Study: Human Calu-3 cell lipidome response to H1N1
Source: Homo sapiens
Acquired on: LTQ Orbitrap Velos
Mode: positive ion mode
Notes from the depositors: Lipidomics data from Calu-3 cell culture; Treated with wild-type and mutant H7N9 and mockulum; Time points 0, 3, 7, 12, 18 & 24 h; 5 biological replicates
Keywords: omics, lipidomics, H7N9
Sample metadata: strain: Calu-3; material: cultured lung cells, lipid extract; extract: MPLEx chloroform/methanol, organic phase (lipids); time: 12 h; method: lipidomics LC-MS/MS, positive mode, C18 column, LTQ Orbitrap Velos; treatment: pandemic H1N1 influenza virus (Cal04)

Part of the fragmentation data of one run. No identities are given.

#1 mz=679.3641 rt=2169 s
<pre>
661.106 [999]
647.616 [400]
635.299 [183]
623.603 [265]
565.763 [380]
561.484 [371]
559.503 [258]
521.327 [276]
517.074 [205]
423.252 [188]
417.447 [355]
388.036 [284]
216.136 [179]
184.020 [324]
</pre>

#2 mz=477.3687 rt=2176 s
<pre>
468.979 [123]
460.314 [794]
459.263 [999]
449.302 [81]
441.334 [191]
435.285 [253]
433.528 [144]
432.796 [83]
419.412 [92]
418.186 [98]
417.355 [313]
415.431 [114]
393.179 [112]
392.122 [92]
</pre>

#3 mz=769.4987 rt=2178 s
<pre>
710.520 [41]
657.324 [115]
459.248 [621]
441.238 [33]
431.216 [776]
361.271 [137]
339.289 [999]
333.240 [113]
311.258 [995]
195.003 [111]
185.077 [61]
184.073 [440]
146.982 [38]
120.966 [640]
</pre>

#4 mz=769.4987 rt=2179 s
<pre>
769.492 [566]
751.517 [149]
710.667 [90]
657.449 [96]
651.526 [23]
497.332 [33]
459.203 [999]
431.211 [854]
339.298 [52]
311.246 [56]
</pre>

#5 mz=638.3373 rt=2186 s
<pre>
582.246 [999]
581.241 [172]
526.183 [322]
525.177 [103]
394.091 [60]
393.086 [102]
338.024 [59]
328.291 [46]
311.295 [117]
308.009 [46]
289.034 [45]
283.264 [125]
184.073 [48]
152.188 [41]
</pre>

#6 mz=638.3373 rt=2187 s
<pre>
620.618 [100]
612.178 [79]
609.877 [88]
594.998 [50]
593.508 [52]
582.259 [999]
581.344 [174]
578.297 [58]
526.329 [86]
521.543 [61]
493.382 [49]
482.046 [43]
469.259 [41]
393.010 [49]
</pre>

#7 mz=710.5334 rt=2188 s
<pre>
575.490 [999]
564.619 [167]
529.493 [110]
475.319 [136]
447.289 [296]
419.312 [118]
401.174 [243]
373.234 [112]
303.353 [274]
275.257 [214]
265.252 [341]
247.262 [265]
237.161 [421]
210.959 [247]
</pre>

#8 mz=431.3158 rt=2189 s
<pre>
413.076 [21]
320.919 [52]
318.922 [30]
311.257 [48]
210.950 [161]
208.953 [312]
98.984 [999]
</pre>

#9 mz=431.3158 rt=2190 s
<pre>
413.325 [51]
404.054 [20]
343.101 [22]
321.943 [59]
320.926 [999]
319.894 [28]
318.911 [460]
210.917 [49]
209.003 [76]
</pre>

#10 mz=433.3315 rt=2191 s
<pre>
322.916 [38]
320.919 [60]
212.947 [39]
210.950 [328]
208.953 [247]
149.023 [22]
98.984 [999]
</pre>

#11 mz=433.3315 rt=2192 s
<pre>
416.313 [32]
415.250 [29]
377.053 [22]
322.912 [837]
321.960 [33]
320.895 [999]
318.996 [125]
307.275 [24]
293.216 [56]
275.206 [41]
210.966 [100]
208.939 [80]
141.182 [28]
127.055 [27]
</pre>

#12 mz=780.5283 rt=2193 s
<pre>
780.532 [713]
763.665 [66]
762.723 [206]
752.458 [43]
737.521 [73]
721.603 [999]
720.503 [62]
695.404 [57]
656.685 [41]
624.957 [37]
602.147 [48]
597.561 [48]
562.338 [39]
184.041 [56]
</pre>

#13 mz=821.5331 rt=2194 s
<pre>
762.469 [55]
734.514 [85]
723.532 [354]
638.482 [215]
483.243 [60]
403.287 [64]
385.274 [313]
339.289 [999]
327.173 [55]
311.236 [238]
293.227 [117]
269.224 [70]
185.076 [62]
184.073 [790]
</pre>

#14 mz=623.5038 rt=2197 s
<pre>
614.155 [89]
606.806 [75]
605.599 [168]
567.396 [618]
566.377 [123]
511.299 [145]
510.295 [101]
435.231 [125]
434.242 [119]
339.366 [999]
337.225 [798]
335.169 [89]
307.240 [75]
272.265 [94]
</pre>

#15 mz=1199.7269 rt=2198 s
<pre>
1181.801 [999]
1156.037 [252]
1136.857 [499]
1119.261 [223]
1114.533 [540]
1070.754 [239]
975.411 [303]
942.516 [278]
882.570 [349]
869.146 [259]
866.294 [368]
865.533 [487]
834.409 [467]
823.792 [227]
</pre>

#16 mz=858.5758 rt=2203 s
<pre>
841.602 [219]
840.571 [706]
829.551 [152]
799.617 [255]
798.609 [112]
778.521 [367]
773.481 [171]
771.550 [228]
769.857 [161]
738.537 [314]
673.660 [137]
598.487 [177]
503.154 [246]
184.019 [999]
</pre>

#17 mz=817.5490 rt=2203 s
<pre>
719.479 [43]
645.474 [59]
505.233 [168]
433.230 [127]
407.256 [60]
385.271 [37]
380.246 [205]
313.272 [71]
294.730 [32]
283.016 [37]
195.002 [476]
185.077 [105]
184.073 [999]
120.966 [39]
</pre>

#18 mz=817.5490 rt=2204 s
<pre>
808.184 [220]
800.578 [184]
799.569 [539]
775.492 [113]
758.534 [200]
645.588 [999]
632.706 [161]
623.501 [132]
505.288 [971]
474.940 [125]
440.329 [166]
433.074 [220]
380.257 [536]
194.921 [116]
</pre>

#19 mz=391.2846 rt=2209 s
<pre>
373.294 [78]
279.101 [999]
261.071 [233]
167.039 [175]
148.932 [918]
113.087 [314]
</pre>

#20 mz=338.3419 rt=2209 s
<pre>
322.296 [23]
321.313 [999]
320.341 [105]
303.302 [529]
282.275 [34]
268.223 [37]
265.292 [27]
254.183 [57]
240.248 [44]
226.206 [41]
212.248 [39]
177.158 [26]
167.196 [33]
163.136 [23]
</pre>

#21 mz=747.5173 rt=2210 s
<pre>
729.557 [47]
728.436 [52]
711.502 [42]
687.420 [36]
684.852 [32]
672.589 [33]
597.564 [36]
561.557 [29]
463.453 [31]
339.305 [79]
313.189 [36]
312.280 [26]
311.094 [27]
183.976 [999]
</pre>

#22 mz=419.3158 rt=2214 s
<pre>
401.446 [21]
307.091 [24]
293.138 [150]
289.099 [109]
275.060 [999]
261.125 [103]
149.018 [184]
141.096 [42]
127.041 [350]
113.095 [21]
</pre>

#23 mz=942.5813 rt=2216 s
<pre>
930.383 [209]
929.262 [104]
925.642 [218]
924.477 [999]
906.508 [162]
898.515 [112]
882.505 [201]
863.983 [116]
857.573 [220]
854.779 [172]
844.649 [99]
744.445 [105]
586.288 [129]
452.979 [98]
</pre>

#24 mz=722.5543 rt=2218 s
<pre>
722.553 [999]
359.258 [10]
186.077 [8]
185.077 [23]
184.073 [150]
</pre>

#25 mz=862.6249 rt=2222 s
<pre>
844.534 [999]
840.252 [138]
827.608 [143]
826.627 [191]
803.573 [245]
778.643 [162]
777.545 [163]
775.560 [540]
677.642 [235]
655.660 [149]
580.175 [143]
524.280 [137]
523.202 [159]
520.564 [166]
</pre>

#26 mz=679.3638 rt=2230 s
<pre>
606.235 [34]
589.028 [39]
568.808 [34]
559.191 [39]
520.467 [42]
515.456 [33]
426.373 [36]
340.821 [35]
186.077 [232]
185.077 [315]
184.073 [999]
135.931 [33]
128.902 [39]
127.096 [32]
</pre>

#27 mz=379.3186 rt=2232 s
<pre>
362.408 [190]
361.737 [514]
351.143 [404]
338.954 [85]
337.152 [578]
335.344 [380]
320.330 [511]
319.103 [377]
315.045 [216]
271.278 [269]
264.134 [296]
235.104 [999]
</pre>

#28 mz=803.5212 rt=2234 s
<pre>
385.273 [51]
365.271 [27]
364.270 [24]
339.288 [153]
311.236 [34]
185.077 [127]
184.073 [999]
</pre>

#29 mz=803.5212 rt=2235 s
<pre>
785.669 [419]
776.240 [166]
774.591 [141]
760.557 [137]
743.829 [142]
723.586 [999]
649.574 [332]
475.393 [136]
465.208 [205]
424.159 [198]
385.360 [305]
365.408 [163]
339.336 [637]
184.158 [144]
</pre>

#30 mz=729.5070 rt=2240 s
<pre>
712.431 [154]
711.633 [999]
692.871 [173]
688.232 [196]
687.451 [295]
670.567 [389]
669.522 [185]
661.148 [204]
552.316 [193]
543.354 [252]
512.583 [422]
339.253 [216]
337.311 [464]
311.149 [279]
</pre>
